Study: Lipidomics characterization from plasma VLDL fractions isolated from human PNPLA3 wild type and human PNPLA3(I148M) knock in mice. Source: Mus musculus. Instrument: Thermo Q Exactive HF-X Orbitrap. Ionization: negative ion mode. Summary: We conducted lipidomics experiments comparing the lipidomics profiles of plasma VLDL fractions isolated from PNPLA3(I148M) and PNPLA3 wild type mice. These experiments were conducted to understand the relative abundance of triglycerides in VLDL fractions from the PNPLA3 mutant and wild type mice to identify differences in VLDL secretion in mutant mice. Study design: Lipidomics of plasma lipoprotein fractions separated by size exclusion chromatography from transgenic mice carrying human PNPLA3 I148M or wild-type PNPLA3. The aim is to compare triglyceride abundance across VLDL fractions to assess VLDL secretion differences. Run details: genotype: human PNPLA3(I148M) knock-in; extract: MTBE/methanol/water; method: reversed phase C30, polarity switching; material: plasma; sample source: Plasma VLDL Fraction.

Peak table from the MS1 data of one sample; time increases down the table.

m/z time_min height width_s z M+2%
807.7810 22.14 1.2e5 13 - -
269.1401 22.14 1.2e5 15 - -
249.2136 22.14 1.1e5 14 - -
557.5027 22.14 9.2e4 15 - -
544.9669 22.14 7.3e4 9 - -
797.6033 22.16 1.6e5 16 1 -
835.8127 22.16 1.2e5 12 1 -
556.8716 22.16 1.2e5 17 - -
456.8981 22.16 1.1e5 19 - -
681.6404 22.17 1.0e5 10 - -
572.8878 22.17 8.7e4 8 - -
522.9115 22.18 1.2e5 15 - -
426.9853 22.20 1.0e5 8 - -
460.8919 22.20 7.2e4 8 - -
458.8947 22.21 1.3e5 66 - -
219.0983 22.21 1.1e5 9 - -
854.9628 22.21 1.0e5 18 - -
466.9450 22.23 1.1e5 17 - -
362.8760 22.23 9.3e4 21 - -
696.6587 22.24 1.6e5 16 - -
779.7500 22.24 1.4e5 16 - -
584.8412 22.26 1.1e5 14 - -
506.8725 22.26 9.5e4 5 - -
242.1764 22.27 2.2e5 44 - -
446.9065 22.29 2.5e5 10 - -
343.9260 22.29 2.2e5 10 - -
567.5371 22.29 2.1e5 9 - -
510.8824 22.29 1.9e5 12 - -
249.0096 22.29 1.9e5 5 - -
535.9355 22.29 1.5e5 11 - -
664.6705 22.29 1.3e5 9 - -
383.3535 22.29 1.2e5 11 - -
636.6393 22.29 1.2e5 18 - -
246.1211 22.29 9.7e4 16 - -
377.1349 22.29 8.7e4 5 - -
761.7776 22.29 7.8e4 7 - -
495.4790 22.30 3.1e5 26 1 -
237.0759 22.30 3.0e5 10 - -
250.9644 22.30 2.9e5 12 - -
204.9701 22.30 2.9e5 9 - -
523.5103 22.30 2.7e5 12 - -
435.8946 22.30 2.6e5 7 - -
325.1846 22.30 2.1e5 55 - -
384.0837 22.30 2.0e5 12 - -
267.0103 22.30 2.0e5 9 - -
329.0716 22.30 1.9e5 8 - -
332.9224 22.30 1.8e5 6 - -
421.9427 22.30 1.8e5 11 - -
735.7249 22.30 1.7e5 12 - -
503.8822 22.30 1.7e5 6 - -
401.9260 22.30 1.7e5 16 - -
454.4356 22.30 1.5e5 23 - -
355.1243 22.30 1.4e5 5 - -
398.8870 22.30 1.4e5 6 - -
357.2259 22.30 1.4e5 7 - -
249.0330 22.30 1.4e5 4 - -
296.8904 22.30 1.3e5 7 - -
253.9563 22.30 1.3e5 4 - -
371.1688 22.30 1.3e5 22 - -
236.9298 22.30 1.2e5 87 - -
286.1162 22.30 1.2e5 7 - -
325.0341 22.30 1.2e5 11 - -
246.9774 22.30 1.0e5 19 - -
201.1129 22.30 9.1e4 11 - -
334.9978 22.32 2.9e5 8 - -
371.9016 22.32 2.8e5 6 - -
362.9415 22.32 2.3e5 7 - -
386.1299 22.32 2.2e5 10 - -
691.6985 22.32 2.0e5 12 - -
208.0492 22.32 2.0e5 9 - -
225.8970 22.32 1.8e5 9 - -
303.9140 22.32 1.7e5 13 - -
336.9420 22.32 1.6e5 5 - -
400.1090 22.32 1.5e5 10 - -
385.1346 22.32 1.3e5 12 - -
608.6077 22.32 1.2e5 9 - -
316.0764 22.32 1.2e5 4 - -
393.1303 22.32 1.2e5 7 - -
375.1524 22.32 1.2e5 9 - -
566.5600 22.32 1.2e5 13 - -
297.0819 22.32 1.1e5 19 - -
248.8288 22.32 1.1e5 27 - -
588.8355 22.32 1.1e5 18 - -
373.0985 22.32 1.0e5 9 - -
387.1142 22.32 1.0e5 6 - -
351.1195 22.32 9.4e4 9 - -
389.9320 22.32 9.1e4 5 - -
230.0975 22.33 2.3e5 9 - -
294.9530 22.33 2.3e5 8 - -
341.1083 22.33 1.9e5 9 - -
227.0283 22.33 1.8e5 6 - -
314.1090 22.33 1.7e5 11 - -
265.9508 22.33 1.4e5 9 - -
507.8767 22.33 1.4e5 11 - -
404.9296 22.33 1.4e5 5 - -
384.1144 22.33 1.4e5 4 - -
400.9100 22.33 1.3e5 9 - -
468.8977 22.33 1.3e5 11 - -
304.1266 22.33 1.2e5 8 - -
427.1562 22.33 1.1e5 13 - -
538.9600 22.33 9.6e4 8 - -
401.1419 22.33 8.6e4 5 - -
238.0079 22.33 8.0e4 7 - -
226.9657 22.35 2.9e5 8 - -
663.6671 22.35 2.9e5 11 - -
551.5415 22.35 2.8e5 11 1 -
443.1517 22.35 2.6e5 9 - -
414.1247 22.35 2.4e5 8 - -
402.9851 22.35 2.3e5 10 - -
428.1017 22.35 2.3e5 11 - -
333.9386 22.35 2.2e5 9 - -
308.9165 22.35 2.2e5 7 - -
679.6622 22.35 2.2e5 12 1 -
301.0768 22.35 2.2e5 7 - -
402.8853 22.35 2.1e5 8 - -
439.8889 22.35 2.0e5 7 - -
327.0927 22.35 2.0e5 6 - -
294.0977 22.35 1.8e5 9 - -
276.1037 22.35 1.7e5 15 - -
277.0712 22.35 1.6e5 7 - -
705.7142 22.35 1.5e5 12 - -
510.4978 22.35 1.5e5 16 - -
273.1206 22.35 1.4e5 149 - -
489.9303 22.35 1.4e5 11 - -
258.1213 22.35 1.3e5 11 - -
376.9042 22.35 1.3e5 9 - -
356.1196 22.35 1.2e5 6 - -
365.1350 22.35 1.1e5 12 - -
237.0877 22.35 1.1e5 5 - -
229.1307 22.35 9.7e4 9 - -
453.9267 22.35 9.5e4 4 - -
387.1645 22.35 8.8e4 6 - -
350.0224 22.35 8.6e4 6 - -
635.6359 22.36 3.0e5 10 - -
731.6231 22.36 3.0e5 15 - -
425.4006 22.36 2.9e5 23 - -
651.6306 22.36 2.7e5 10 1 -
442.8947 22.36 2.5e5 11 - -
321.9441 22.36 2.3e5 10 - -
292.0904 22.36 2.3e5 11 - -
357.0776 22.36 2.2e5 10 - -
317.0822 22.36 2.2e5 9 - -
279.0099 22.36 2.0e5 7 - -
693.6783 22.36 1.5e5 8 - -
637.6163 22.36 1.4e5 9 - -
1011.8721 22.36 1.3e5 7 - -
323.0363 22.36 1.2e5 16 - -
525.4710 22.36 1.2e5 7 - -
383.1187 22.36 1.2e5 13 - -
524.5136 22.36 9.9e4 15 - -
542.8561 22.36 9.6e4 9 - -
744.5991 22.36 9.4e4 12 - -
355.1373 22.36 6.9e4 5 - -
649.6513 22.38 2.8e5 10 1 -
565.5573 22.38 2.5e5 11 - -
579.5732 22.38 2.4e5 12 - -
539.5054 22.38 2.0e5 10 - -
713.6214 22.38 1.9e5 12 - -
595.5686 22.38 1.7e5 12 - -
469.9140 22.38 1.5e5 11 - -
315.1426 22.38 1.5e5 10 - -
578.8693 22.38 1.3e5 6 - -
559.4412 22.38 1.2e5 6 - -
262.9894 22.38 1.0e5 22 - -
737.5812 22.39 1.3e5 13 - -
227.1151 22.39 8.4e4 12 - -
854.9615 22.41 1.4e5 13 - -
486.9521 22.41 9.5e4 13 - -
246.1211 22.41 9.0e4 12 - -
835.8125 22.42 1.2e5 21 - -
542.4864 22.42 1.1e5 22 - -
317.9657 22.42 1.1e5 25 - -
863.8437 22.44 1.2e5 21 - -
780.7530 22.44 9.0e4 20 - -
250.1603 22.44 8.6e4 5 - -
219.0983 22.44 8.3e4 6 - -
498.7849 22.45 3.0e5 7 - -
814.6022 22.45 1.3e5 22 - -
529.4716 22.45 8.2e4 12 - -
248.9441 22.46 3.1e5 9 - -
625.5773 22.46 1.2e5 18 - -
466.9450 22.46 1.2e5 21 - -
200.9190 22.48 1.0e5 18 - -
807.7810 22.49 1.3e5 19 - -
221.1544 22.49 9.8e4 22 - -
506.8717 22.49 9.4e4 15 - -
586.8382 22.51 1.4e5 75 - -
247.0940 22.51 1.1e5 18 - -
358.0862 22.51 1.1e5 16 - -
514.4548 22.51 1.0e5 8 - -
390.8705 22.51 8.1e4 8 - -
598.5491 22.51 7.5e4 7 - -
556.8711 22.52 1.1e5 13 - -
202.9178 22.52 9.2e4 16 - -
470.9134 22.52 9.0e4 14 - -
248.9495 22.54 2.4e5 16 - -
262.0752 22.54 1.6e5 12 - -
594.9636 22.54 9.7e4 18 - -
239.1293 22.54 8.9e4 22 - -
249.0020 22.56 2.8e5 4 - -
797.6036 22.56 2.0e5 18 - -
724.6904 22.56 1.4e5 42 - -
514.9216 22.56 1.2e5 20 - -
426.9511 22.56 1.1e5 18 - -
230.0415 22.56 8.5e4 15 - -
250.9807 22.57 1.1e5 21 - -
681.6403 22.57 8.7e4 8 - -
248.7298 22.59 1.5e5 27 - -
719.5879 22.59 9.9e4 14 - -
919.9055 22.59 9.5e4 14 - -
763.6056 22.59 8.2e4 18 - -
490.8588 22.60 9.9e4 9 - -
331.1126 22.62 1.3e5 5 - -
212.9789 22.63 2.3e5 21 - -
751.7182 22.63 2.0e5 13 - -
798.6076 22.63 1.2e5 15 - -
249.2136 22.63 1.0e5 14 - -
229.9374 22.63 7.6e4 6 - -
399.1505 22.63 7.0e4 6 - -
588.8356 22.65 9.9e4 7 - -
200.9191 22.65 9.7e4 5 - -
243.0605 22.65 8.8e4 15 - -
426.9853 22.66 1.1e5 10 - -
508.8948 22.66 9.8e4 11 - -
864.8474 22.66 9.3e4 6 - -
315.1035 22.66 8.6e4 5 - -
472.9109 22.66 8.2e4 5 - -
514.4547 22.67 1.2e5 7 - -
570.5175 22.67 1.1e5 19 - -
262.1238 22.69 1.1e5 18 - -
462.3241 22.72 1.3e5 13 - -
323.0362 22.72 9.3e4 12 - -
542.8548 22.72 8.9e4 11 - -
204.9702 22.74 1.9e5 12 - -
623.5996 22.74 1.8e5 11 - -
713.6215 22.74 1.4e5 55 - -
383.3538 22.74 1.4e5 24 - -
492.8561 22.74 1.3e5 25 - -
315.0821 22.74 1.1e5 43 - -
735.5828 22.75 3.0e5 15 1 33
385.9394 22.75 2.6e5 11 - -
411.3850 22.75 2.6e5 14 - -
301.1156 22.75 2.5e5 12 - -
1028.8713 22.75 2.3e5 11 - -
663.6674 22.75 2.2e5 11 - -
264.9346 22.75 2.1e5 8 - -
455.4114 22.75 2.1e5 8 - -
226.9658 22.75 2.0e5 12 - -
677.6833 22.75 1.9e5 10 - -
278.1110 22.75 1.9e5 12 - -
595.5682 22.75 1.8e5 11 - -
691.6986 22.75 1.8e5 13 1 -
567.5368 22.75 1.6e5 9 - -
538.9599 22.75 1.5e5 9 - -
440.4198 22.75 1.4e5 14 - -
733.7455 22.75 1.4e5 12 - -
385.1348 22.75 1.4e5 15 - -
525.4712 22.75 1.3e5 16 - -
371.1688 22.75 1.3e5 11 - -
300.1316 22.75 1.2e5 7 - -
307.1095 22.75 1.2e5 17 - -
304.1266 22.75 1.2e5 18 - -
512.8795 22.75 1.2e5 6 - -
313.1634 22.75 1.1e5 8 - -
255.1098 22.75 1.1e5 11 - -
761.7772 22.75 1.0e5 8 - -
328.0768 22.75 9.5e4 4 - -
355.1245 22.75 9.3e4 8 - -
444.8917 22.75 9.3e4 9 - -
346.9975 22.76 2.9e5 7 - -
367.9070 22.76 2.7e5 7 - -
290.1194 22.76 2.7e5 10 - -
300.0818 22.76 2.4e5 12 - -
446.9064 22.76 2.3e5 6 - -
707.6935 22.76 2.3e5 11 - -
321.9442 22.76 2.3e5 7 - -
414.1249 22.76 2.2e5 10 - -
510.8823 22.76 2.2e5 9 - -
357.0776 22.76 2.2e5 6 - -
308.9167 22.76 2.1e5 7 - -
334.9978 22.76 2.1e5 9 - -
455.1519 22.76 2.1e5 11 - -
443.1515 22.76 2.0e5 9 - -
314.1089 22.76 1.9e5 9 - -
470.9730 22.76 1.9e5 5 - -
705.7144 22.76 1.8e5 10 - -
511.4741 22.76 1.8e5 9 - -
489.9301 22.76 1.8e5 9 - -
468.8975 22.76 1.7e5 9 - -
357.2279 22.76 1.7e5 5 - -
241.0946 22.76 1.6e5 32 - -
301.0769 22.76 1.6e5 9 - -
296.8905 22.76 1.5e5 7 - -
538.5293 22.76 1.4e5 11 - -
332.9224 22.76 1.4e5 7 - -
327.0929 22.76 1.3e5 10 - -
280.0829 22.76 1.3e5 7 - -
244.1067 22.76 1.3e5 48 - -
267.0105 22.76 1.3e5 14 - -
427.1569 22.76 1.3e5 6 - -
341.1583 22.76 1.2e5 13 - -
507.8764 22.76 1.0e5 7 - -
1011.8740 22.76 1.0e5 9 - -
303.1319 22.76 1.0e5 10 - -
744.5992 22.76 1.0e5 8 - -
356.9840 22.76 9.9e4 5 - -
325.0344 22.76 9.1e4 5 - -
442.8949 22.78 2.9e5 9 - -
399.9602 22.78 2.9e5 7 - -
333.9387 22.78 2.8e5 7 - -
396.8918 22.78 2.6e5 6 - -
371.9018 22.78 2.5e5 5 - -
310.9314 22.78 2.4e5 8 - -
402.9853 22.78 2.3e5 7 - -
439.8895 22.78 2.3e5 7 - -
400.9098 22.78 2.3e5 4 - -
535.9356 22.78 2.1e5 9 - -
421.9427 22.78 1.9e5 8 - -
402.8853 22.78 1.7e5 6 - -
656.8863 22.78 1.6e5 23 - -
279.0098 22.78 1.6e5 8 - -
323.9095 22.78 1.6e5 4 - -
265.9510 22.78 1.6e5 5 - -
435.8947 22.78 1.6e5 7 - -
400.1091 22.78 1.6e5 8 - -
293.1028 22.78 1.5e5 12 - -
469.9135 22.78 1.5e5 12 - -
636.6389 22.78 1.5e5 8 - -
362.9414 22.78 1.5e5 5 - -
341.1082 22.78 1.5e5 8 - -
213.0991 22.78 1.4e5 10 - -
719.7293 22.78 1.3e5 9 - -
328.9042 22.78 1.3e5 3 - -
315.1426 22.78 1.2e5 16 - -
361.1486 22.78 1.2e5 9 - -
503.8823 22.78 1.1e5 7 - -
485.1619 22.78 1.1e5 11 - -
301.5257 22.78 1.1e5 33 - -
246.1211 22.78 1.0e5 9 - -
429.1358 22.78 9.8e4 6 - -
622.6232 22.78 8.0e4 9 - -
524.5133 22.78 7.8e4 8 - -
292.0904 22.79 2.5e5 10 - -
224.9510 22.79 2.3e5 8 - -
401.9262 22.79 2.1e5 8 - -
343.9262 22.79 2.1e5 5 - -
710.6506 22.79 1.8e5 9 - -
376.9041 22.79 1.6e5 5 - -
294.9532 22.79 1.6e5 9 - -
240.9287 22.79 1.4e5 5 - -
277.0714 22.79 1.3e5 13 - -
514.8939 22.79 1.2e5 6 - -
537.9013 22.79 1.1e5 14 - -
407.1457 22.79 1.1e5 22 - -
372.1262 22.79 1.1e5 18 - -
624.6028 22.79 1.0e5 6 - -
258.1215 22.79 1.0e5 21 - -
650.6559 22.79 8.7e4 12 - -
701.5855 22.81 2.9e5 16 1 -
743.5960 22.81 2.2e5 22 - -
386.1301 22.81 1.9e5 10 - -
331.1131 22.81 1.5e5 11 - -
286.0271 22.81 1.4e5 8 - -
248.9370 22.81 1.3e5 18 - -
364.8781 22.81 1.3e5 11 - -
399.1504 22.81 1.2e5 5 - -
279.1214 22.81 1.2e5 12 - -
208.0493 22.81 1.2e5 11 - -
294.0977 22.81 1.2e5 11 - -
414.9854 22.81 1.2e5 5 - -
708.6970 22.81 1.2e5 17 - -
457.9191 22.81 1.1e5 7 - -
430.9282 22.81 8.9e4 5 - -
253.0890 22.82 2.3e5 11 - -
397.3691 22.82 2.2e5 32 - -
468.4511 22.82 1.7e5 11 - -
510.4981 22.82 1.4e5 9 - -
578.8696 22.82 1.3e5 11 - -
365.1350 22.82 1.3e5 9 - -
735.7251 22.82 1.2e5 32 - -
607.6048 22.84 1.9e5 19 - -
454.4357 22.84 1.3e5 35 - -
542.8553 22.84 8.6e4 22 - -
852.9650 22.85 1.5e5 42 - -
236.1056 22.85 1.4e5 39 - -
724.6911 22.85 1.3e5 6 - -
557.5034 22.87 1.1e5 16 - -
249.1497 22.88 1.5e5 70 - -
250.1607 22.88 1.0e5 13 - -
492.8563 22.88 9.8e4 9 - -
472.9367 22.90 1.1e5 13 - -
514.9220 22.90 9.3e4 15 - -
588.8356 22.90 8.5e4 4 - -
202.9178 22.90 7.4e4 10 - -
229.9374 22.91 8.2e4 11 - -
257.9395 22.93 1.2e5 10 - -
864.8473 22.93 8.4e4 5 - -
221.1543 22.94 1.0e5 36 - -
439.8891 22.94 9.5e4 24 - -
362.8759 22.96 1.1e5 57 - -
